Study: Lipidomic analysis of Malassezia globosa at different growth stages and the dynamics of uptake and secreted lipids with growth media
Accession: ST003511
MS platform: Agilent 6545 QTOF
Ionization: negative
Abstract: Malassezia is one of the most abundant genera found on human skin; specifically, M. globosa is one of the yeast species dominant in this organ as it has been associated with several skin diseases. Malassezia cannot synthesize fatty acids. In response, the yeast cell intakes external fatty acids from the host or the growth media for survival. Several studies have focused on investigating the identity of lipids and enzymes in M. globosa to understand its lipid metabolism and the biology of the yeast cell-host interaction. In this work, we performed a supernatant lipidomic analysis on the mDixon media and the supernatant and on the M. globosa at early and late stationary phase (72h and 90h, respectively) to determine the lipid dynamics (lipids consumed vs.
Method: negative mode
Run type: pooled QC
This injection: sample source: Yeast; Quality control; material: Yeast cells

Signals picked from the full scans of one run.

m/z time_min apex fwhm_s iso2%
176.020 8.98 1.2e3 6 -
201.022 8.98 2.1e3 5 -
671.528 8.99 1.7e3 4 -
672.529 8.99 1.2e3 4 -
172.830 9.00 1.6e3 4 -
218.031 9.01 1.5e3 2 -
182.988 9.02 2.1e3 8 -
173.011 9.02 1.1e3 8 -
128.999 9.03 1.4e3 2 -
173.028 9.03 1.1e3 3 -
113.003 9.05 1.5e3 7 -
112.007 9.05 1.2e3 1 -
247.061 9.06 1.3e3 4 -
247.023 9.07 1.5e3 3 -
525.454 9.07 1.1e3 4 -
234.026 9.08 1.5e3 1 -
190.019 9.09 1.6e3 7 -
429.285 9.09 1.5e3 4 -
311.297 9.09 1.3e3 5 -
489.317 9.10 1.1e3 7 -
105.018 9.12 1.5e3 6 -
246.066 9.12 1.0e3 5 -
643.496 9.14 1.2e3 4 -
485.327 9.17 1.1e3 4 -
174.828 9.18 1.1e3 17 -
125.900 9.18 1.5e3 8 -
738.185 9.19 1.0e3 4 -
132.015 9.19 1.0e3 3 -
132.013 9.21 1.9e3 5 -
684.523 9.21 1.2e3 3 -
737.184 9.21 1.1e3 14 -
103.002 9.24 1.4e3 9 -
714.185 9.26 1.2e3 4 -
813.183 9.26 1.2e3 4 -
247.025 9.27 1.8e3 19 -
811.184 9.27 2.0e3 4 -
812.183 9.28 2.2e3 3 -
782.174 9.28 1.8e3 4 -
713.185 9.28 1.5e3 5 -
134.865 9.28 2.8e3 14 -
810.187 9.29 1.3e3 4 -
249.021 9.30 2.1e3 16 -
559.330 9.32 1.1e3 19 -
669.512 9.36 1.8e3 4 -
231.014 9.37 1.2e3 5 -
149.004 9.38 1.0e3 14 -
221.024 9.40 1.0e3 8 -
220.028 9.41 1.2e3 4 -
107.025 9.41 1.1e3 10 -
173.010 9.42 1.2e3 3 -
156.014 9.42 1.2e3 3 -
248.025 9.44 2.4e3 4 -
245.029 9.44 1.1e3 9 -
732.571 9.45 1.0e3 5 -
693.156 9.46 1.0e3 2 -
231.012 9.49 1.4e3 4 -
489.316 9.52 1.2e3 7 -
219.028 9.53 1.6e3 16 -
565.349 9.53 1.5e3 3 -
206.014 9.54 1.4e3 11 -
148.008 9.54 1.0e3 4 -
564.346 9.55 2.8e3 4 -
143.901 9.55 1.8e3 9 -
168.836 9.56 1.3e3 4 -
693.157 9.56 1.1e3 5 54
246.027 9.57 1.6e3 6 -
489.321 9.58 1.4e3 2 -
530.320 9.59 1.4e3 5 -
873.187 9.65 2.5e3 4 -
119.025 9.65 1.0e3 6 -
207.010 9.66 1.8e3 5 -
899.200 9.66 1.7e3 4 -
313.079 9.66 1.1e3 5 -
223.029 9.67 2.0e3 3 -
870.190 9.67 1.8e3 4 -
139.007 9.67 1.2e3 2 -
274.020 9.67 1.1e3 3 -
915.197 9.67 1.2e3 4 63
898.201 9.67 1.1e3 4 -
133.010 9.69 2.0e3 9 -
129.021 9.70 2.0e3 1 -
559.328 9.73 1.2e3 4 -
113.003 9.74 1.5e3 13 -
159.022 9.74 1.1e3 9 -
230.014 9.78 1.4e3 2 -
134.894 9.78 1.2e3 3 -
116.025 9.78 1.2e3 7 -
177.016 9.80 1.1e3 2 -
156.014 9.80 1.2e3 2 -
177.002 9.82 1.4e3 10 -
161.004 9.83 1.1e3 3 -
190.019 9.83 1.7e3 3 -
247.025 9.85 1.4e3 11 -
219.028 9.86 1.6e3 5 -
206.015 9.86 1.1e3 5 -
105.017 9.87 1.7e3 3 -
146.012 9.87 1.6e3 16 -
107.025 9.90 1.2e3 2 -
730.547 9.91 1.9e3 4 -
772.536 9.92 1.9e3 3 -
749.534 9.92 1.5e3 4 -
109.040 9.92 1.2e3 4 -
754.526 9.93 2.0e3 5 -
1374.082 9.93 1.2e3 4 -
800.547 9.93 1.2e3 4 -
429.285 9.94 1.6e3 4 -
146.012 9.95 1.7e3 3 -
112.007 9.97 1.6e3 2 -
104.997 9.98 1.3e3 8 -
182.988 9.99 1.5e3 5 -
233.028 9.99 1.1e3 3 -
109.041 10.03 1.4e3 3 -
136.863 10.03 1.1e3 5 -
218.928 10.04 1.2e3 13 -
201.055 10.06 1.0e3 7 -
756.562 10.07 1.4e3 3 -
530.321 10.08 1.3e3 8 -
780.542 10.08 1.3e3 5 -
715.564 10.08 1.1e3 5 -
125.900 10.09 1.4e3 8 -
517.326 10.09 1.3e3 3 -
132.923 10.13 1.3e3 5 -
293.180 10.13 1.1e3 10 -
383.355 10.20 1.8e3 3 -
219.029 10.20 1.4e3 13 -
234.026 10.21 1.4e3 6 -
207.011 10.23 1.1e3 5 -
129.021 10.24 1.7e3 5 -
293.179 10.25 1.3e3 5 -
191.016 10.25 1.6e3 3 -
185.010 10.29 1.2e3 5 -
231.012 10.29 1.4e3 4 -
128.999 10.29 1.1e3 4 -
121.041 10.34 1.1e3 3 -
246.026 10.36 1.3e3 4 -
219.049 10.36 1.0e3 5 -
156.014 10.38 1.4e3 2 -
235.024 10.38 1.3e3 6 -
170.833 10.39 2.2e3 3 -
247.025 10.41 1.8e3 32 -
159.023 10.41 1.1e3 3 -
182.989 10.46 1.7e3 6 -
105.017 10.49 1.6e3 5 -
339.328 10.50 1.0e3 7 -
161.004 10.53 1.3e3 5 -
148.008 10.53 1.1e3 5 -
811.203 10.54 1.6e3 9 -
788.203 10.54 1.2e3 4 50
901.199 10.54 1.1e3 4 58
885.204 10.54 2.8e3 5 47
884.205 10.54 1.3e3 4 -
159.022 10.54 1.1e3 4 -
856.194 10.55 2.5e3 4 -
787.203 10.55 1.8e3 4 -
831.190 10.55 1.2e3 2 -
189.023 10.57 1.1e3 3 -
812.203 10.59 1.1e3 9 -
700.554 10.60 1.0e3 4 -
125.900 10.61 1.3e3 10 -
284.269 10.65 1.1e3 12 -
191.014 10.66 1.5e3 3 -
293.180 10.72 1.4e3 10 -
206.013 10.74 1.3e3 3 -
177.001 10.79 1.1e3 2 -
694.544 10.80 1.3e3 4 -
235.024 10.81 1.1e3 7 -
159.025 10.81 1.1e3 4 -
139.007 10.83 1.2e3 6 -
202.998 10.83 1.1e3 8 -
231.012 10.84 1.3e3 5 -
105.017 10.84 1.8e3 5 -
128.998 10.85 1.3e3 6 -
313.079 10.86 2.0e3 3 -
904.215 10.86 1.1e3 4 -
972.220 10.86 1.0e3 6 -
223.029 10.86 2.8e3 4 17
944.208 10.86 1.9e3 4 -
313.080 10.86 1.8e3 6 -
973.219 10.87 1.6e3 4 -
989.214 10.87 1.0e3 4 -
974.219 10.87 1.7e3 4 43
240.061 10.87 1.6e3 4 -
249.023 10.87 1.6e3 3 -
990.213 10.87 1.2e3 4 45
955.971 10.88 1.7e3 21 -
903.213 10.88 1.4e3 5 -
877.216 10.88 1.3e3 3 58
221.024 10.88 1.3e3 4 -
118.997 10.89 1.3e3 3 -
104.001 10.89 1.0e3 4 -
461.311 10.90 1.2e3 8 -
136.863 10.90 1.1e3 4 -
165.041 10.90 2.1e3 5 -
200.024 10.91 1.1e3 2 -
218.031 10.91 1.4e3 2 -
767.176 10.93 1.2e3 6 -
768.178 10.93 1.1e3 6 -
103.002 10.96 2.1e3 4 -
714.570 10.97 1.6e3 3 -
220.027 10.97 1.1e3 11 -
